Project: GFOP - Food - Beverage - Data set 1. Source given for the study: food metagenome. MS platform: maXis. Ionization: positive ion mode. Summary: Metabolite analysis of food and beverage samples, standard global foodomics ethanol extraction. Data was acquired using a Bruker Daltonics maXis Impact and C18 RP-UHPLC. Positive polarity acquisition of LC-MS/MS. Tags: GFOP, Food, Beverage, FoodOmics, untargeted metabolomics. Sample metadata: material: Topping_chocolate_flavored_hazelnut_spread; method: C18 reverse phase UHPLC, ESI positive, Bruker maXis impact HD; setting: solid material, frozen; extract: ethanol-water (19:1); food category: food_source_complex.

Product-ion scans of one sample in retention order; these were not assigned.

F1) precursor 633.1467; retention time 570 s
Mz <- c(223.061, 224.065, 225.061, 226.040, 227.028, 281.050, 282.053, 285.011, 286.015, 287.008, 299.063, 300.065, 301.059, 355.070, 356.069, 357.069, 358.070, 359.033, 361.026, 371.101, 372.103, 373.100, 375.102, 431.088, 633.148)
y <- c(6, 4, 4, 4, 2, 3, 2, 5, 2, 6, 9, 4, 5, 12, 9, 15, 3, 3, 4, 2, 2, 5, 2, 3, 100)

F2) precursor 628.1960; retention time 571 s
Mz <- c(73.047, 147.065, 149.047, 167.055, 207.033, 223.065, 224.065, 225.044, 226.045, 267.000, 268.010, 281.052, 282.049, 283.044, 285.009, 286.010, 287.008, 297.083, 298.080, 299.063, 300.063, 301.060, 341.015, 342.016, 355.070, 356.071, 357.068, 358.072, 359.029, 360.031, 361.021, 371.102, 372.098, 373.098, 429.091, 445.119)
y <- c(3, 4, 4, 6, 9, 54, 9, 22, 4, 13, 3, 18, 5, 3, 30, 7, 4, 10, 3, 46, 12, 7, 7, 3, 100, 32, 20, 4, 19, 8, 5, 27, 7, 6, 10, 3)

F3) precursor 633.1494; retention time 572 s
Mz <- c(223.063, 224.066, 225.062, 226.045, 227.043, 267.000, 268.996, 282.050, 283.052, 285.008, 286.011, 287.004, 299.061, 300.064, 301.062, 355.068, 356.070, 357.068, 358.068, 359.026, 360.029, 361.027, 371.097, 373.100, 431.088, 633.150)
y <- c(9, 3, 7, 4, 2, 2, 2, 2, 4, 7, 4, 5, 9, 4, 7, 10, 10, 18, 4, 3, 3, 5, 3, 3, 2, 100)

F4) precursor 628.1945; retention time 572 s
Mz <- c(73.047, 91.057, 149.045, 223.064, 224.066, 225.043, 226.044, 267.000, 268.000, 268.974, 281.050, 282.053, 283.049, 285.011, 286.012, 287.014, 297.081, 299.062, 300.061, 301.059, 303.016, 341.018, 342.022, 355.071, 356.071, 357.066, 358.066, 359.032, 360.030, 361.029, 371.104, 372.103, 373.094, 429.092, 430.091, 445.124)
y <- c(8, 5, 11, 56, 12, 25, 4, 13, 4, 3, 16, 4, 4, 40, 11, 3, 10, 53, 13, 10, 4, 7, 4, 100, 35, 19, 5, 17, 8, 4, 22, 4, 5, 7, 6, 6)

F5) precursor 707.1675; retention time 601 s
Mz <- c(73.047, 149.044, 184.072, 223.066, 224.064, 225.060, 227.040, 267.002, 268.997, 281.052, 282.055, 283.051, 285.007, 286.014, 287.002, 299.062, 300.063, 301.062, 342.016, 355.072, 356.070, 357.066, 358.068, 359.030, 360.030, 361.032, 372.106, 373.099, 429.090, 430.089, 431.086, 563.504, 564.504, 704.614, 705.620, 707.167)
y <- c(2, 1, 2, 5, 3, 4, 2, 2, 2, 3, 2, 2, 3, 3, 3, 5, 3, 5, 2, 9, 10, 7, 3, 4, 3, 5, 2, 3, 3, 2, 3, 2, 1, 6, 3, 100)

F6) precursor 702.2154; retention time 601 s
Mz <- c(149.044, 167.056, 207.033, 223.063, 224.066, 225.043, 226.043, 266.998, 267.998, 281.050, 282.052, 285.010, 287.008, 297.085, 298.080, 299.061, 300.065, 301.059, 341.019, 355.069, 356.071, 357.069, 358.066, 359.028, 360.028, 361.030, 371.100, 372.104, 373.093, 374.087, 429.090, 430.090, 431.089, 445.123, 446.118, 563.501)
y <- c(6, 6, 6, 47, 15, 14, 4, 8, 5, 22, 5, 31, 10, 12, 5, 46, 15, 7, 18, 100, 38, 19, 6, 37, 12, 10, 28, 12, 11, 4, 26, 9, 7, 6, 4, 8)

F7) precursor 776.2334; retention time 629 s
Mz <- c(149.045, 167.055, 184.073, 221.085, 223.064, 224.065, 225.045, 239.100, 266.998, 281.053, 285.011, 286.008, 287.008, 297.082, 299.062, 300.061, 301.061, 341.019, 342.018, 343.018, 355.071, 356.070, 357.071, 358.066, 359.029, 360.029, 361.025, 371.101, 372.102, 373.088, 415.039, 429.092, 430.095, 431.089, 445.120, 446.121)
y <- c(7, 6, 16, 4, 36, 5, 9, 3, 6, 11, 19, 6, 3, 10, 46, 11, 7, 12, 6, 4, 100, 29, 16, 6, 33, 9, 5, 27, 9, 8, 5, 21, 10, 8, 8, 5)

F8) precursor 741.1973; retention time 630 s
Mz <- c(73.047, 147.065, 149.044, 167.055, 184.075, 221.083, 225.045, 226.043, 233.225, 239.097, 240.094, 262.254, 263.255, 280.263, 281.049, 299.062, 300.059, 301.061, 306.280, 341.014, 344.980, 355.071, 359.031, 360.031, 361.026, 415.035, 416.036, 417.047, 429.090, 532.511, 544.508, 562.521, 601.517, 602.527, 603.532, 724.573)
y <- c(13, 20, 39, 32, 21, 16, 29, 10, 10, 33, 14, 72, 17, 14, 31, 100, 31, 14, 13, 21, 20, 26, 58, 25, 22, 39, 18, 10, 14, 10, 27, 15, 94, 25, 9, 13)

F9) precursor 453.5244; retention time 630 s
Mz <- c(187.037, 453.522)
y <- c(32, 100)

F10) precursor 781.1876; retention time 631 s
Mz <- c(125.000, 167.058, 184.073, 185.076, 223.063, 224.057, 225.059, 227.048, 281.052, 282.051, 285.011, 286.007, 287.008, 299.063, 300.068, 301.061, 302.067, 343.013, 355.072, 356.073, 357.069, 358.065, 359.032, 360.028, 361.013, 362.026, 371.100, 372.102, 373.103, 429.085, 430.086, 431.089, 781.187)
y <- c(3, 1, 100, 4, 5, 1, 3, 1, 3, 2, 3, 1, 1, 3, 2, 2, 1, 1, 7, 7, 6, 2, 3, 4, 2, 1, 2, 1, 2, 2, 1, 2, 39)

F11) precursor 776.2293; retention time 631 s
Mz <- c(73.042, 146.983, 147.065, 149.044, 184.072, 221.082, 223.065, 224.066, 225.045, 239.099, 266.999, 281.051, 285.012, 286.009, 297.081, 299.064, 300.061, 301.061, 341.021, 342.012, 355.069, 356.069, 357.074, 359.029, 360.027, 361.025, 371.101, 372.101, 373.095, 415.044, 429.089, 430.084, 431.091, 445.122, 503.101)
y <- c(5, 5, 5, 7, 29, 7, 32, 6, 14, 5, 6, 16, 18, 5, 7, 47, 14, 9, 15, 12, 100, 34, 16, 25, 14, 8, 37, 18, 7, 6, 18, 11, 9, 5, 5)

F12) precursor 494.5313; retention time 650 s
Mz <- c(242.247, 242.282, 256.266, 270.278, 270.315, 284.296, 318.796, 336.801, 363.793, 466.373, 492.554, 494.532)
y <- c(5, 2, 3, 7, 2, 2, 2, 3, 2, 1, 4, 100)

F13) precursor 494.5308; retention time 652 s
Mz <- c(242.249, 242.281, 243.251, 256.266, 270.280, 270.312, 318.792, 336.801, 408.780, 466.376, 492.551, 494.531)
y <- c(8, 1, 1, 1, 4, 2, 2, 4, 1, 2, 3, 100)

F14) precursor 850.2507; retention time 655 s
Mz <- c(147.066, 149.042, 167.055, 223.064, 224.064, 225.041, 267.000, 281.052, 282.048, 285.010, 286.012, 297.082, 299.062, 300.058, 301.059, 341.020, 342.026, 355.069, 356.070, 357.068, 358.068, 359.029, 360.031, 361.028, 371.100, 372.103, 373.096, 415.039, 429.088, 430.090, 431.091, 445.119, 446.121, 447.119, 503.110, 685.539)
y <- c(4, 4, 4, 22, 4, 6, 5, 14, 3, 14, 6, 9, 34, 8, 4, 9, 3, 100, 29, 18, 6, 27, 8, 6, 40, 14, 8, 6, 25, 12, 5, 10, 5, 4, 5, 5)

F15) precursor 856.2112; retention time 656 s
Mz <- c(73.047, 223.065, 224.069, 225.053, 239.097, 281.055, 282.047, 283.019, 285.004, 287.009, 299.060, 300.062, 301.061, 343.014, 355.070, 356.072, 357.069, 358.070, 359.029, 359.065, 360.030, 361.024, 362.027, 371.102, 373.101, 374.100, 429.088, 430.090, 431.086, 447.119, 448.122, 575.506, 576.511, 685.538, 686.539, 856.206)
y <- c(3, 10, 4, 3, 3, 4, 3, 41, 5, 6, 6, 7, 9, 5, 19, 21, 27, 11, 8, 5, 7, 11, 5, 5, 11, 6, 6, 4, 9, 4, 3, 9, 4, 7, 4, 100)

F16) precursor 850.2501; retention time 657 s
Mz <- c(149.045, 167.054, 223.063, 224.064, 225.046, 239.099, 266.997, 281.052, 282.052, 285.011, 286.009, 297.080, 298.081, 299.062, 300.061, 301.062, 341.020, 355.069, 356.071, 357.067, 358.070, 359.030, 360.030, 361.025, 371.101, 372.100, 373.096, 374.093, 415.035, 416.038, 429.090, 430.087, 431.087, 445.122, 446.115, 685.536)
y <- c(6, 4, 23, 4, 5, 4, 9, 17, 5, 16, 6, 9, 3, 36, 12, 6, 10, 100, 40, 21, 7, 28, 10, 3, 40, 14, 10, 4, 5, 4, 21, 8, 5, 13, 4, 3)

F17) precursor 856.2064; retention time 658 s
Mz <- c(223.063, 225.060, 268.994, 283.019, 285.013, 299.062, 301.064, 341.013, 342.015, 355.071, 356.070, 357.067, 358.075, 359.025, 361.034, 371.113, 432.083, 575.499, 576.511, 597.488, 601.518, 685.530, 853.711, 856.206)
y <- c(5, 6, 5, 100, 7, 10, 6, 8, 6, 13, 17, 22, 7, 8, 6, 6, 6, 12, 7, 8, 6, 12, 6, 99)

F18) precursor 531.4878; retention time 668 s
Mz <- c(528.542, 531.487)
y <- c(4, 100)

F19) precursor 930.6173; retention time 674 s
Mz <- c(617.503, 618.518, 762.496, 928.638, 930.618)
y <- c(5, 4, 5, 4, 100)

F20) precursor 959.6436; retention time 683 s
Mz <- c(603.533, 604.528, 907.758, 955.757, 956.765, 957.643, 957.767, 959.641)
y <- c(4, 4, 4, 7, 13, 3, 17, 100)

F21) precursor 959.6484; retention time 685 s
Mz <- c(603.539, 604.533, 649.406, 907.773, 955.756, 956.762, 957.646, 957.771, 959.638)
y <- c(8, 7, 4, 5, 6, 12, 4, 20, 100)

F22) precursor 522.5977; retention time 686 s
Mz <- c(520.527, 522.598)
y <- c(2, 100)

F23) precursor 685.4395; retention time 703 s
Mz <- c(685.438)
y <- c(100)

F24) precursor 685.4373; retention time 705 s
Mz <- c(685.437)
y <- c(100)

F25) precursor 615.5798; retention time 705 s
Mz <- c(615.579)
y <- c(100)

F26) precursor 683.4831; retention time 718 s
Mz <- c(551.330, 615.432, 615.496, 616.501, 617.500)
y <- c(4, 4, 100, 47, 3)

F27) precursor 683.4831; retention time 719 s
Mz <- c(615.497, 616.498)
y <- c(100, 39)

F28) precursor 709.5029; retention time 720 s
Mz <- c(90.977, 495.259, 551.318, 607.405, 608.397, 641.448, 641.511, 642.513, 643.519, 663.450, 705.793, 706.138, 706.469, 706.804)
y <- c(6, 7, 7, 9, 7, 5, 100, 59, 10, 8, 23, 24, 24, 6)

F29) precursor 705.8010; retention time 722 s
Mz <- c(452.286, 495.271, 607.393, 641.510, 642.518, 663.456, 690.460, 705.801)
y <- c(5, 7, 8, 39, 10, 10, 10, 100)

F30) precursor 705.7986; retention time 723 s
Mz <- c(551.331, 552.329, 607.384, 641.508, 642.507, 663.453, 690.119, 690.463, 705.801)
y <- c(7, 6, 13, 20, 9, 10, 5, 8, 100)

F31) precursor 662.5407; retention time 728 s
Mz <- c(439.378, 461.357, 662.544)
y <- c(29, 11, 100)

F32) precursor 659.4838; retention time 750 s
Mz <- c(90.976, 301.213, 591.498, 592.500, 593.504)
y <- c(9, 3, 100, 55, 10)

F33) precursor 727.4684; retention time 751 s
Mz <- c(158.963, 591.497, 592.499, 685.437, 686.441, 724.814, 725.142, 725.484, 725.826)
y <- c(5, 100, 37, 20, 11, 11, 12, 11, 5)

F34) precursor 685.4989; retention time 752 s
Mz <- c(90.976, 617.513, 618.517, 619.517, 682.561, 683.416)
y <- c(6, 100, 46, 8, 3, 3)

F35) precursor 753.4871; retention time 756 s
Mz <- c(617.512, 618.518, 619.521)
y <- c(100, 31, 10)

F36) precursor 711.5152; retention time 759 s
Mz <- c(90.977, 327.229, 551.325, 607.386, 643.527, 644.533, 645.532)
y <- c(5, 4, 3, 3, 100, 43, 13)

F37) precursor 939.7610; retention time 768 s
Mz <- c(321.245, 639.505, 641.508, 657.504, 658.506, 936.729, 937.745, 939.761)
y <- c(6, 3, 7, 5, 3, 4, 68, 100)
